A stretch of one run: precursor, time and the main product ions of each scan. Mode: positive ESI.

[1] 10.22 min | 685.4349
497.275[6];685.435[1000]

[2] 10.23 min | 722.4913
439.200[166];495.265[852];496.268[308];497.270[63];551.327[887];552.331[366];553.337[61];607.389[669];608.393[277];609.397[54];663.453[321];664.457[174];685.435[1000];686.438[68]

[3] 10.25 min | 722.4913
439.201[195];440.205[56];495.263[891];496.267[242];551.327[897];552.330[322];553.336[56];607.389[662];608.394[256];609.400[54];663.454[327];664.453[160];685.435[1000];686.439[62]

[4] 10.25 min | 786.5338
122.098[39];123.094[135];124.089[1000];125.086[149];184.074[81];495.266[239];496.271[100];551.327[273];552.328[81];553.332[27];607.391[195];608.391[80];663.458[103];664.456[34]

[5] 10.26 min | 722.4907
439.202[168];495.265[706];496.267[219];497.271[38];551.326[697];552.330[240];553.333[50];607.389[459];608.393[207];609.396[43];663.453[280];664.452[118];685.433[1000];686.438[60]

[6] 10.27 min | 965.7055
335.215[285];573.374[240];613.405[302];653.474[346];725.495[522];747.521[266];748.523[462];764.586[270];765.529[637];766.528[295];835.603[271];877.617[1000];878.624[708];965.706[506]

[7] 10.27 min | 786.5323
122.099[35];123.094[121];124.089[1000];125.085[138];184.074[119];495.262[87];496.270[43];551.330[136];552.333[33];553.327[24];607.391[146];608.392[52];663.449[49];664.465[26]

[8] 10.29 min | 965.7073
335.219[496];557.377[360];613.404[679];669.470[405];724.526[507];725.497[440];748.524[509];749.503[442];765.528[598];836.615[338];837.595[400];877.617[1000];878.619[514];965.712[615]

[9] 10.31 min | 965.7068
335.219[271];653.472[198];669.466[236];685.464[321];725.499[274];749.495[1000];750.499[461];819.572[451];820.581[205];837.587[900];838.590[398];877.615[662];878.627[289];965.708[299]

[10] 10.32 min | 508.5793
209.079[5];235.143[6];256.298[21];282.279[7];282.315[6];284.329[17];310.349[6];338.379[12];356.384[126];357.393[16];505.319[7];506.360[8];506.569[6];508.579[1000]

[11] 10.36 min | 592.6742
121.100[6];268.260[5];284.330[14];340.396[18];341.396[9];356.386[30];357.386[7];590.522[8];590.660[49];592.673[1000]

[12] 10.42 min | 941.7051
335.218[511];377.265[190];629.468[391];701.498[395];765.531[218];805.555[218];812.609[223];813.589[320];851.614[386];852.602[238];853.622[1000];854.621[585];923.688[271];941.713[758]

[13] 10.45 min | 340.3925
128.148[22];143.092[24];151.116[23];170.189[26];188.105[19];213.096[23];216.227[19];227.143[20];252.155[19];254.283[141];272.292[42];282.323[51];338.382[31];340.391[1000]

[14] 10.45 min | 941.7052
335.217[267];447.339[199];573.375[193];629.477[271];701.485[373];781.556[237];813.585[1000];814.598[548];815.593[233];853.616[639];854.618[331];855.624[210];923.698[427];941.708[645]

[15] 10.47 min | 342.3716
117.962[27];142.166[51];165.146[33];199.221[38];215.107[28];254.282[378];255.282[69];256.301[30];272.293[285];282.315[90];283.324[28];298.350[30];340.390[1000];342.373[30]

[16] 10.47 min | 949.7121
335.216[129];637.485[138];696.496[236];697.489[117];779.584[106];780.591[149];809.600[138];821.620[125];861.626[1000];862.629[554];863.619[134];931.702[268];932.705[215];949.708[541]

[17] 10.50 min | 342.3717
128.140[35];184.209[80];197.082[39];198.208[35];254.285[917];255.286[198];256.288[41];256.308[34];272.295[471];273.296[91];282.311[111];310.339[37];340.392[1000];342.369[145]

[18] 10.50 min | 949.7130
335.218[154];637.477[297];696.492[359];697.498[162];780.587[278];819.610[185];820.618[369];821.626[279];837.621[174];861.623[1000];862.632[445];931.696[382];932.707[311];949.711[990]

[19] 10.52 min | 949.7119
637.484[271];653.475[224];696.484[297];709.502[215];819.606[249];820.620[670];821.623[299];837.618[375];861.624[856];862.628[387];863.629[239];931.704[531];932.705[327];949.711[1000]

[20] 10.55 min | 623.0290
282.277[160];300.327[501];351.962[134];371.968[125];393.964[211];413.980[128];455.984[236];475.989[182];477.990[347];540.007[1000];558.014[362];620.701[219];620.735[181];623.031[931]

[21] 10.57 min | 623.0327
269.937[160];300.324[684];301.331[162];331.951[266];393.970[289];415.966[111];455.989[288];475.998[135];477.986[520];540.003[1000];541.004[158];558.014[313];620.705[372];623.033[937]

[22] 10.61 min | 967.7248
240.063[160];251.121[151];319.220[160];335.227[163];560.360[173];695.495[154];709.501[159];725.497[415];726.496[180];795.587[181];879.629[1000];880.631[602];881.639[309];967.729[345]

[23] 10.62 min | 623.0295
300.327[467];301.329[161];331.948[145];393.966[212];413.982[163];415.968[260];455.998[187];477.990[456];540.006[1000];541.009[317];558.007[271];620.710[306];621.417[173];623.032[695]

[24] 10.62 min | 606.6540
267.263[51];282.315[68];294.302[58];296.328[105];298.342[41];300.324[55];323.334[152];352.375[71];352.397[62];356.390[59];590.655[53];591.653[44];604.672[64];606.651[1000]

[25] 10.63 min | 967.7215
335.215[183];401.268[264];485.360[247];560.367[230];624.398[204];707.486[312];708.490[224];725.500[354];726.499[184];795.566[167];879.634[1000];880.636[617];949.702[251];967.731[496]

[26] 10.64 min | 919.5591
476.247[93];477.257[57];531.237[167];532.241[52];559.237[142];560.231[76];591.257[1000];592.262[504];593.263[117];640.284[75];659.283[152];659.327[51];677.295[415];678.299[285]

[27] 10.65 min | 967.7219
335.217[393];473.284[235];485.357[410];573.372[337];600.399[235];684.490[239];708.492[286];712.495[242];725.499[465];726.502[257];766.602[243];879.632[1000];880.637[415];967.724[598]

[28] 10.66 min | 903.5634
460.226[217];461.228[137];492.249[296];519.238[360];520.247[1000];521.247[362];548.277[214];575.260[180];593.283[152];606.284[886];607.284[447];886.564[266];887.566[151];903.565[966]

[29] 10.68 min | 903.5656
460.225[252];492.252[259];493.255[105];519.241[326];520.246[1000];521.248[323];548.278[170];575.264[145];593.276[127];606.283[859];607.286[271];635.286[128];886.562[221];903.567[769]

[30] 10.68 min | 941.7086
335.225[360];629.475[266];683.483[227];685.471[212];741.590[162];765.527[482];766.529[205];813.583[155];835.608[385];836.607[219];853.616[818];854.622[471];855.628[218];941.712[1000]

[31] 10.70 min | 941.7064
335.216[223];541.385[175];629.477[246];684.499[158];701.499[276];753.533[164];765.531[856];766.534[396];835.608[644];836.608[452];853.619[1000];854.622[701];855.625[195];941.708[379]

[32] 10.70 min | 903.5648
460.223[163];492.251[242];505.220[109];519.240[336];520.244[1000];521.252[379];548.276[231];575.273[130];593.271[125];606.282[686];607.282[346];635.284[165];886.580[124];903.569[685]

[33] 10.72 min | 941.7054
335.217[210];541.385[194];629.473[215];683.484[160];684.497[160];701.497[378];765.529[604];766.531[303];835.609[487];836.608[304];853.618[1000];854.620[593];923.695[168];941.707[230]

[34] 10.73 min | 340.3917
170.194[43];254.276[41];272.293[108];296.332[94];338.381[62];340.392[1000]

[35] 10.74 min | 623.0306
289.941[158];300.292[141];300.327[442];349.959[128];393.962[171];413.975[156];415.972[270];455.992[188];475.996[315];477.990[485];540.001[1000];558.005[374];620.691[212];623.031[829]

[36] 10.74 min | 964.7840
261.222[358];335.218[310];525.350[299];685.465[396];725.500[977];726.502[344];727.506[263];791.542[420];837.586[296];838.587[336];839.607[327];861.620[370];879.635[1000];880.641[415]

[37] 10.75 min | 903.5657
125.098[77];277.218[73];460.221[72];492.250[86];515.247[202];516.254[91];519.239[138];520.240[220];575.262[591];576.268[263];593.270[87];661.301[1000];662.304[260];903.572[338]

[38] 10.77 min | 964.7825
147.119[249];261.219[267];317.208[227];335.220[431];655.489[214];685.463[211];710.519[238];725.494[344];727.510[347];791.540[287];839.599[298];861.626[376];879.629[1000];880.637[305]

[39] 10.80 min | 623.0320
282.280[190];300.326[933];329.961[149];331.952[168];393.973[317];415.964[132];455.984[163];475.991[322];477.984[302];540.003[792];541.018[179];558.013[224];620.708[471];623.033[1000]

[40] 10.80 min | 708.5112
209.135[68];225.051[65];439.198[142];495.261[1000];496.268[235];551.320[539];552.333[213];553.341[68];607.388[395];608.385[185];609.395[87];663.452[194];664.451[101];665.451[128]

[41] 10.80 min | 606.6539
143.136[64];163.106[59];267.264[135];268.267[61];282.308[80];284.340[92];301.332[51];311.309[70];323.327[67];324.338[74];352.397[72];590.657[53];604.674[88];606.652[1000]

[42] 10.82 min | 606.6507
123.116[55];267.269[74];282.271[61];284.319[53];295.318[61];296.328[54];323.332[143];340.360[65];340.404[56];350.367[54];352.357[75];352.392[118];604.672[106];606.651[1000]

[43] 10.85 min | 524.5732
240.265[98];268.309[183];269.301[111];270.281[102];282.319[146];296.331[293];336.360[159];352.354[271];354.371[263];355.373[110];371.368[95];506.558[109];522.592[1000];524.574[685]

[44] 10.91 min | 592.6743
272.293[6];284.328[17];327.336[5];340.401[8];356.389[19];357.391[7];590.657[61];592.674[1000]

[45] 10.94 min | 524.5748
268.299[497];269.302[122];296.333[409];300.323[192];323.331[249];328.354[97];336.367[173];354.371[333];370.363[252];506.571[175];507.567[105];522.557[509];522.599[1000];524.574[760]

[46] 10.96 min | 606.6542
181.126[44];267.271[187];268.270[44];270.313[49];296.330[133];323.325[118];324.369[37];338.373[40];354.366[36];370.363[38];590.662[77];604.423[46];604.645[71];606.656[1000]

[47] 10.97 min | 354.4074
282.315[38];300.324[288];301.332[38];310.333[7];354.407[1000]

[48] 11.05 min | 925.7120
319.227[110];335.220[135];613.488[154];669.469[84];672.492[149];755.582[91];796.622[94];808.623[91];837.624[1000];838.630[408];839.624[110];907.709[255];908.705[167];925.713[486]

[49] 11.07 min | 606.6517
209.075[39];267.264[52];284.292[42];284.332[74];296.330[110];297.332[44];300.318[59];323.326[48];326.367[50];341.394[41];352.391[107];469.360[50];604.648[47];606.654[1000]

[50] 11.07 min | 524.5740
119.089[81];268.301[408];269.298[80];271.316[98];282.313[235];296.330[652];297.321[77];300.332[87];354.370[135];359.339[67];506.558[163];522.511[101];522.595[1000];524.574[853]

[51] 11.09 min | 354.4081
184.203[7];282.315[40];283.318[10];300.326[323];301.327[33];310.348[17];354.408[1000]

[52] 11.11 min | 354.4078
282.315[15];300.325[242];301.326[15];354.408[1000]

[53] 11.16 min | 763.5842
173.135[122];189.165[132];191.068[237];201.164[149];247.131[429];301.285[137];317.207[137];317.281[269];335.222[226];411.380[126];451.354[1000];452.359[273];675.491[202];676.491[196]

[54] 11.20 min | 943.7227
253.066[210];377.267[262];449.287[208];461.358[298];505.348[172];683.481[270];684.497[218];701.502[310];702.497[220];729.527[187];785.626[190];855.635[1000];856.637[632];943.719[387]

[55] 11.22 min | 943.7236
181.048[170];240.061[198];377.263[233];449.287[187];461.359[435];683.485[243];684.491[197];701.495[342];837.623[167];855.634[1000];856.637[576];857.637[164];925.714[164];943.723[526]

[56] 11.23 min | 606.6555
157.105[78];169.050[74];175.147[76];267.263[89];268.301[71];284.295[199];296.332[119];297.350[69];324.358[114];326.375[79];340.396[77];352.390[112];603.444[71];606.654[1000]

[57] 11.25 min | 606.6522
187.115[33];267.264[62];282.316[86];284.288[59];284.328[44];296.330[109];305.240[34];310.302[51];340.391[71];352.391[141];357.033[45];590.665[35];604.666[75];606.656[1000]

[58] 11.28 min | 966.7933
253.066[205];403.283[200];487.369[293];562.382[226];601.402[202];615.423[245];615.455[214];709.464[457];714.490[256];727.510[419];768.613[227];839.606[413];881.642[1000];882.659[360]

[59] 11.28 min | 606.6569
175.114[43];267.276[59];282.312[128];284.293[110];284.323[48];296.326[151];297.329[43];298.314[43];300.328[54];323.320[70];352.352[56];352.389[89];354.378[47];606.655[1000]

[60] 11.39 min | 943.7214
501.356[409];644.452[183];661.464[587];673.460[200];684.484[184];701.497[1000];702.500[523];725.496[248];797.593[294];813.585[373];814.597[187];815.600[820];816.601[456];943.723[579]

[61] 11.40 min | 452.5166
187.032[15];200.228[29];216.235[17];228.268[20];256.300[17];282.324[48];284.299[15];284.330[101];300.278[14];300.320[62];301.348[20];303.209[16];325.378[13];452.517[1000]

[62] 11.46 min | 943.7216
501.350[192];673.465[117];685.465[1000];686.470[411];687.477[97];701.472[151];797.591[142];813.589[190];814.590[93];815.604[588];816.605[381];817.609[98];941.708[82];943.729[236]

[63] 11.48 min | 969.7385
240.059[330];317.209[294];335.217[449];405.293[312];711.489[729];712.512[345];729.522[519];768.618[313];839.605[305];841.616[780];863.640[454];881.652[1000];882.652[494];969.736[495]

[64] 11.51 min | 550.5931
239.241[22];267.265[131];268.268[42];284.330[23];296.329[382];297.337[68];298.336[39];300.324[55];310.340[20];340.397[31];356.383[126];534.606[35];548.607[43];550.590[1000]

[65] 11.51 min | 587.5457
101.060[39];109.104[37];139.079[41];503.961[42];515.337[32];587.544[1000]

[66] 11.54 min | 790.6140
97.105[63];152.157[31];184.075[121];185.076[40];191.103[31];244.224[35];262.151[30];420.268[242];421.279[57];536.556[31];722.628[1000];723.632[584];724.638[156];725.660[36]

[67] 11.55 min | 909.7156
317.213[137];335.223[175];485.356[130];597.478[129];629.479[161];656.494[159];657.496[128];740.608[107];769.591[253];821.632[1000];822.637[397];891.701[377];892.716[222];909.711[847]

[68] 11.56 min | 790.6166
109.105[101];124.086[90];184.076[149];340.283[115];341.295[41];400.404[53];420.266[341];549.355[47];722.624[1000];723.629[718];724.635[185];725.633[46]

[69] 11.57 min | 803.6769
206.066[16];243.085[17];249.128[15];295.076[22];333.199[19];354.408[26];411.181[19];416.165[18];445.255[15];510.443[15];713.509[20];734.662[255];735.663[89];803.676[1000]

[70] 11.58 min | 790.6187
121.107[66];124.089[138];177.127[57];184.074[335];190.017[54];223.131[94];225.112[55];340.270[56];420.270[271];425.356[57];722.627[1000];723.630[401];787.638[90];787.713[63]

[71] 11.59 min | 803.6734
132.988[15];136.998[16];140.084[15];161.131[13];225.104[15];230.075[17];436.255[14];676.199[14];734.666[149];735.658[48];736.679[21];800.666[14];801.675[14];803.677[1000]

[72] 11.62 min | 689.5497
98.074[21];137.059[25];365.114[20];394.309[37];433.307[1000];434.308[287];435.314[24];569.464[25];686.446[58];687.438[24];689.552[299]

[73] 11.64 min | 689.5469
131.084[22];145.103[24];197.131[27];379.329[22];415.304[25];433.306[1000];434.306[251];435.304[37];451.306[26];451.328[33];671.545[29];686.438[112];687.439[39];689.549[358]

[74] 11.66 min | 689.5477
157.105[20];158.966[23];173.094[31];295.154[21];352.393[26];377.320[25];433.308[1000];434.312[250];435.314[29];671.533[30];686.440[34];687.447[31];687.568[21];689.547[388]

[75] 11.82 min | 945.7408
240.060[219];253.067[435];281.134[339];353.155[552];365.231[276];377.262[658];409.216[238];449.284[271];461.359[480];549.383[331];577.406[264];673.510[259];742.611[340];945.733[1000]

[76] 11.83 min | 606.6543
165.131[43];267.265[95];270.323[61];282.322[113];284.297[42];284.335[47];296.324[97];309.342[46];352.404[56];590.684[69];604.461[55];604.617[63];604.659[43];606.654[1000]

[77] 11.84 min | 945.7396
181.048[283];240.063[260];253.066[439];353.157[395];365.229[356];377.268[468];449.288[280];461.360[536];477.354[358];507.344[222];549.370[264];673.499[359];742.610[490];945.746[1000]

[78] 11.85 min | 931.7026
335.221[247];652.456[236];799.628[153];801.587[274];802.620[282];803.618[174];843.614[1000];844.608[508];847.637[472];848.657[199];913.694[297];914.712[156];928.732[152];931.708[540]

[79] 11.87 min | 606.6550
267.217[35];267.269[68];275.153[32];279.232[35];284.303[32];296.332[109];307.184[32];323.334[149];326.376[43];338.366[31];340.390[87];352.397[49];604.634[58];606.656[1000]

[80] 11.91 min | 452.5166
139.117[19];199.224[21];200.233[30];254.291[23];256.305[25];282.317[45];284.330[85];300.325[29];328.358[136];339.391[20];340.389[19];368.388[18];450.509[30];452.517[1000]

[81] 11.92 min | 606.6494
113.131[39];267.265[122];285.321[48];296.298[49];296.332[96];323.330[53];328.284[39];345.237[41];352.391[81];353.352[42];356.351[40];603.389[87];604.635[68];606.652[1000]

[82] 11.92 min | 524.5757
183.159[60];239.242[107];268.299[383];269.293[64];270.308[59];282.313[93];284.335[180];296.329[530];297.337[78];381.177[62];506.564[152];507.583[66];522.595[1000];524.574[662]

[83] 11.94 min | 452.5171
127.115[19];200.227[31];201.239[34];228.269[24];256.296[32];257.290[20];273.148[21];282.320[64];284.328[60];300.327[112];328.355[68];340.363[28];394.402[21];452.514[1000]

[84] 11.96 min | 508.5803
256.301[26];272.294[8];284.331[27];338.380[10];356.387[115];357.393[18];508.580[1000]

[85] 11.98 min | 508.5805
256.298[34];257.306[10];284.329[20];285.333[7];338.375[8];356.388[111];357.395[18];505.345[6];506.558[15];508.580[1000]

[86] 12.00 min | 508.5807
256.299[20];284.330[28];285.330[6];338.375[10];356.387[111];357.391[23];506.567[8];508.580[1000]

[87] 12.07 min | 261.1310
175.006[68];175.121[43];189.095[54];243.121[51];261.128[1000]

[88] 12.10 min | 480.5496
143.155[7];228.274[14];243.252[7];254.285[9];256.294[24];257.300[10];282.315[8];284.329[37];328.355[191];329.358[34];356.390[32];357.380[9];478.534[8];480.548[1000]

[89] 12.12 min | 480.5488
149.018[8];226.252[8];228.266[21];229.266[10];244.272[10];256.298[38];284.331[18];285.330[16];328.357[155];329.360[35];338.379[21];356.384[50];478.536[8];480.549[1000]

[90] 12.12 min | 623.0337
289.946[100];300.323[171];331.953[110];393.971[237];413.977[154];415.972[127];455.985[156];475.991[224];477.991[389];540.004[963];558.016[310];620.705[183];621.424[107];623.033[1000]

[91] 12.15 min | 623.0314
289.945[75];331.951[138];351.959[140];393.970[259];413.979[197];415.967[102];455.988[180];475.996[225];477.987[424];540.005[1000];541.010[161];558.016[212];620.698[109];623.030[672]

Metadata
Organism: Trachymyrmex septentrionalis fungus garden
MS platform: maXis
Treatment: PBS control
Time: day 4
Material: fungus garden
Extract: dichloromethane:methanol 2:1
Dataset: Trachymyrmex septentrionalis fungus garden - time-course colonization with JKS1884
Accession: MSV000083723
